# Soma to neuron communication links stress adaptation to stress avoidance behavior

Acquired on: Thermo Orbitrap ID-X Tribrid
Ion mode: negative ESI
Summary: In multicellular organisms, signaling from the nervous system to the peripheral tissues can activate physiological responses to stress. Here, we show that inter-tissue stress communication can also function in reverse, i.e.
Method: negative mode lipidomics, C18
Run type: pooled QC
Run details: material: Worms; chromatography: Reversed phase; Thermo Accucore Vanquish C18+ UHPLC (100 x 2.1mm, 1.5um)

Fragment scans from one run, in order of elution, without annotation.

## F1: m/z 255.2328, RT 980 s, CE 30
Mass|height
255.233|1.000
87.009|0.005

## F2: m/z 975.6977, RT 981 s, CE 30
Mass|height
141.017|1.000
819.661|0.412
384.572|0.127
177.362|0.112
165.221|0.097
207.152|0.096

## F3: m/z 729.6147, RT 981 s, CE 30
Mass|height
140.012|1.000
267.233|0.297
78.959|0.210
281.249|0.208
81.066|0.156
282.252|0.132
279.228|0.087
128.038|0.084
476.939|0.084
430.215|0.073

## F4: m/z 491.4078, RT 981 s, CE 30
Mass|height
409.405|1.000
491.405|0.261
59.014|0.138
410.409|0.067
97.066|0.038
223.881|0.037

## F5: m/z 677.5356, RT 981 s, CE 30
Mass|height
128.412|1.000
139.604|0.925
93.121|0.852
90.283|0.831
110.024|0.815

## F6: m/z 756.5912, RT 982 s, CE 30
Mass|height
281.248|1.000
756.596|0.185
295.266|0.128
306.255|0.094
305.249|0.082
492.350|0.080

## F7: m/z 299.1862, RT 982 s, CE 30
Mass|height
299.190|1.000
87.009|0.596
59.014|0.562
73.030|0.263
97.066|0.256
94.930|0.237
99.026|0.228

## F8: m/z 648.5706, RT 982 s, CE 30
Mass|height
224.221|1.000
176.390|0.860
79.126|0.851

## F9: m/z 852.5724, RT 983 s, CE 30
Mass|height
295.264|1.000
770.569|0.176
279.234|0.121
267.233|0.100
776.900|0.088
184.031|0.085
475.795|0.085
203.168|0.084
276.787|0.084

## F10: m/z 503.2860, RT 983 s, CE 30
Mass|height
59.014|1.000
503.286|0.269
127.961|0.246
93.975|0.243
146.062|0.230
167.211|0.219

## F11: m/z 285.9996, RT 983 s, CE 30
Mass|height
59.014|1.000
199.762|0.280

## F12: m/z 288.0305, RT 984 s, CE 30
Mass|height
59.014|1.000
227.973|0.132
203.973|0.095
185.963|0.049
228.982|0.043

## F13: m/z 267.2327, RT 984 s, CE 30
Mass|height
267.233|1.000
56.003|0.056

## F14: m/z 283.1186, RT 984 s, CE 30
Mass|height
59.013|1.000

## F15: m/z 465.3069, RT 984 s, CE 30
Mass|height
59.014|1.000
405.287|0.262
459.916|0.166

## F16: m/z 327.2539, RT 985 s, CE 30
Mass|height
327.256|1.000
59.014|0.393
113.061|0.208
57.035|0.203
246.964|0.187
162.877|0.181
266.267|0.175
71.053|0.164

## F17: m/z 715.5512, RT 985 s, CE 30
Mass|height
267.233|1.000
466.331|0.086
448.320|0.045

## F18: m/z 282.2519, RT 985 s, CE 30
Mass|height
282.251|1.000
122.477|0.068
184.014|0.059
63.422|0.058

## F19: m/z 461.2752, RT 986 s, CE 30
Mass|height
59.014|1.000
99.046|0.192
57.035|0.159
421.689|0.152

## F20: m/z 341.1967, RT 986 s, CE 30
Mass|height
87.008|1.000
341.193|0.913
177.941|0.830
141.068|0.666

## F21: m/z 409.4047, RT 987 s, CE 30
Mass|height
409.405|1.000

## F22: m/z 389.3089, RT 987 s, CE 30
Mass|height
59.014|1.000
87.009|0.054
369.283|0.040
109.020|0.032

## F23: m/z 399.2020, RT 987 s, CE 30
Mass|height
59.014|1.000
387.546|0.373
169.677|0.318
57.334|0.308
57.418|0.303

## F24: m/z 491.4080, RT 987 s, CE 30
Mass|height
59.014|1.000
409.405|0.523
491.412|0.473
97.065|0.396
411.387|0.385
349.755|0.353
270.199|0.323
57.035|0.308
369.748|0.288

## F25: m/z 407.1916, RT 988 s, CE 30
Mass|height
59.014|1.000
235.071|0.909
286.718|0.717
407.196|0.701
183.833|0.661

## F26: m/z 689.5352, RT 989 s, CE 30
Mass|height
93.274|1.000
386.391|0.944
138.888|0.918
133.465|0.896
86.410|0.873
677.533|0.860

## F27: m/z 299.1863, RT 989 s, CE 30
Mass|height
59.014|1.000
299.189|0.990
217.004|0.758
87.009|0.709
56.066|0.287

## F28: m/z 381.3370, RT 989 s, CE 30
Mass|height
381.334|1.000
59.014|0.200
162.069|0.150
137.991|0.148
136.037|0.142
98.866|0.137

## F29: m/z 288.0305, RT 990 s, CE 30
Mass|height
59.014|1.000
227.973|0.133
203.973|0.105
185.963|0.043
228.980|0.040

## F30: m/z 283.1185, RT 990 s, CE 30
Mass|height
83.051|1.000

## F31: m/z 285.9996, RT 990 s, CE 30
Mass|height
59.014|1.000
211.396|0.242
187.839|0.236

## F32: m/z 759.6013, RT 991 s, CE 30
Mass|height
281.249|1.000
282.252|0.619
296.267|0.350
295.264|0.337
297.280|0.304
298.284|0.229
168.043|0.226
283.262|0.148
140.012|0.122
310.282|0.098

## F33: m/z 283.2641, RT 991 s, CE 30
Mass|height
283.264|1.000
83.050|0.006

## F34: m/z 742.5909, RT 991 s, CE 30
Mass|height
279.233|1.000
281.248|0.478
480.346|0.098
280.236|0.063
462.334|0.044
478.329|0.038
293.249|0.035
282.252|0.031
460.320|0.021

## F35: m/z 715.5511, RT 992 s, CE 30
Mass|height
267.233|1.000
466.329|0.097
141.427|0.029
229.867|0.026

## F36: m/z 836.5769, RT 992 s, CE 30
Mass|height
281.249|1.000
762.648|0.241
761.645|0.233
754.568|0.139
168.043|0.092
282.253|0.085
777.542|0.071
701.912|0.066
232.278|0.061
220.228|0.059

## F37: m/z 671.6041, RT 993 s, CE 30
Mass|height
611.577|1.000
610.571|0.159
381.356|0.123
369.354|0.106
368.354|0.086
612.580|0.068
253.218|0.063
254.221|0.063
380.353|0.062
325.314|0.050

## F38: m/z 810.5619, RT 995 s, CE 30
Mass|height
281.249|1.000
282.252|0.900
730.570|0.385
283.256|0.377
279.234|0.158
465.317|0.109
295.265|0.096
203.058|0.084
602.024|0.071
313.909|0.068

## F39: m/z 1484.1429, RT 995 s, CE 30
Mass|height
281.249|1.000
282.254|0.154
161.101|0.098
446.371|0.097
539.423|0.095
289.227|0.089
630.435|0.088
211.766|0.082

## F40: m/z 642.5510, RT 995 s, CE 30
Mass|height
100.591|1.000
360.479|0.968
87.682|0.966
324.330|0.953
241.946|0.905

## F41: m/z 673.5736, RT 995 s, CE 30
Mass|height
613.574|1.000
119.553|0.876
221.382|0.870
71.582|0.809
71.577|0.808
327.437|0.745

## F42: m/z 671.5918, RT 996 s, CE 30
Mass|height
611.575|1.000
610.573|0.162
381.359|0.083
369.356|0.080
368.353|0.076
609.566|0.067
253.218|0.061
563.547|0.042
612.573|0.041
380.354|0.038

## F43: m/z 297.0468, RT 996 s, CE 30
Mass|height
297.049|1.000
53.954|0.527

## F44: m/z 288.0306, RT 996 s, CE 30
Mass|height
59.014|1.000
227.973|0.136
203.973|0.129
185.963|0.066
228.980|0.031

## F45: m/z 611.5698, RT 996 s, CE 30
Mass|height
611.571|1.000
368.351|0.086
369.356|0.080
563.547|0.078
381.358|0.075
343.200|0.048
471.414|0.043
468.506|0.042
226.884|0.039
483.028|0.035

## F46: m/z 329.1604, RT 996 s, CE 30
Mass|height
329.163|1.000
59.014|0.909
143.072|0.273
87.009|0.243
58.058|0.210

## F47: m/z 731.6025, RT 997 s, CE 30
Mass|height
282.252|1.000
283.255|0.661
281.249|0.561
284.258|0.211
466.321|0.080
121.029|0.063
467.325|0.051
609.563|0.047
448.310|0.043
465.316|0.043

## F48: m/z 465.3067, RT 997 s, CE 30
Mass|height
59.014|1.000
405.286|0.308
65.057|0.191
379.570|0.191
226.442|0.189
52.436|0.181
62.587|0.173
292.567|0.164

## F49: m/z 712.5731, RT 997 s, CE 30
Mass|height
103.004|1.000
103.040|0.494
514.469|0.364
414.945|0.352
164.088|0.310
446.348|0.303
348.181|0.298

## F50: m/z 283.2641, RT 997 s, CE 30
Mass|height
283.264|1.000
83.050|0.006

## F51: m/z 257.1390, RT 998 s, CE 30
Mass|height
257.141|1.000
153.093|0.712
87.009|0.672
127.041|0.476
59.014|0.389
97.122|0.370
177.091|0.364

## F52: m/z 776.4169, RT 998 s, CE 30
Mass|height
167.813|1.000
473.472|0.824
137.148|0.781
126.034|0.753

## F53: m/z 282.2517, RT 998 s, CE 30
Mass|height
282.252|1.000
60.243|0.085
51.051|0.081
128.783|0.076
70.372|0.075

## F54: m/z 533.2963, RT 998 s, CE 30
Mass|height
59.014|1.000
216.970|0.658
94.011|0.640
181.933|0.601
122.154|0.587

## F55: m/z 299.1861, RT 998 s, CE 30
Mass|height
59.014|1.000
87.009|0.864
299.189|0.851
217.004|0.399
173.886|0.348
60.034|0.341
296.317|0.326
240.761|0.295

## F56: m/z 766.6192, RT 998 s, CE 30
Mass|height
305.249|1.000
478.333|0.076
306.253|0.067
157.051|0.035
460.317|0.029
305.294|0.028
305.203|0.027
140.012|0.021

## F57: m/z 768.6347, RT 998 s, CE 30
Mass|height
307.264|1.000
100.933|0.411
158.975|0.318
305.249|0.137
478.330|0.070
308.268|0.066
306.253|0.058
159.067|0.047

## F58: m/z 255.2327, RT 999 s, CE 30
Mass|height
255.233|1.000
118.857|0.005

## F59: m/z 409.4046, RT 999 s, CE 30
Mass|height
409.405|1.000
107.826|0.013
92.287|0.012
295.461|0.010

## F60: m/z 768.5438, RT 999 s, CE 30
Mass|height
307.264|1.000
100.934|0.321
158.975|0.235
478.330|0.106
305.249|0.106
306.250|0.089
159.067|0.052
460.320|0.050
308.269|0.044
97.066|0.032
